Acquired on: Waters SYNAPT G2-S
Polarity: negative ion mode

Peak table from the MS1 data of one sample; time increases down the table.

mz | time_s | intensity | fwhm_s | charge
393.067 | 495 | 1.1e4 | 7 | -
627.232 | 495 | 7.7e3 | 4 | -
551.199 | 495 | 7.4e3 | 4 | -
237.150 | 495 | 5.7e3 | 4 | -
475.256 | 495 | 5.7e3 | 4 | -
499.075 | 495 | 5.5e3 | 4 | -
275.060 | 495 | 5.3e3 | 12 | -
325.203 | 495 | 5.0e3 | 5 | -
464.156 | 495 | 4.9e3 | 4 | -
445.046 | 495 | 4.5e3 | 8 | -
771.281 | 495 | 3.9e3 | 8 | -
549.238 | 495 | 3.8e3 | 5 | -
292.123 | 495 | 3.6e3 | 4 | -
461.240 | 495 | 3.4e3 | 7 | -
501.073 | 496 | 2.2e4 | 6 | 1
436.054 | 496 | 1.7e4 | 4 | -
319.192 | 496 | 1.7e4 | 6 | -
477.214 | 496 | 1.5e4 | 27 | 1
362.166 | 496 | 1.4e4 | 7 | -
317.176 | 496 | 1.2e4 | 10 | -
242.140 | 496 | 1.2e4 | 5 | -
503.194 | 496 | 1.1e4 | 7 | -
245.139 | 496 | 9.5e3 | 8 | -
413.147 | 496 | 8.8e3 | 5 | -
368.135 | 496 | 8.5e3 | 4 | -
299.166 | 496 | 7.9e3 | 4 | -
283.155 | 496 | 5.9e3 | 11 | -
661.310 | 496 | 5.6e3 | 4 | -
361.141 | 496 | 5.5e3 | 5 | -
706.296 | 496 | 5.4e3 | 4 | -
416.096 | 496 | 4.4e3 | 6 | -
303.145 | 496 | 4.3e3 | 5 | -
569.099 | 496 | 4.2e3 | 11 | -
364.144 | 496 | 4.1e3 | 4 | -
318.139 | 496 | 3.8e3 | 9 | -
510.207 | 496 | 3.7e3 | 16 | -
404.133 | 496 | 3.7e3 | 4 | -
340.079 | 496 | 3.3e3 | 4 | -
256.156 | 497 | 2.1e4 | 4 | -
416.194 | 497 | 2.0e4 | 4 | -
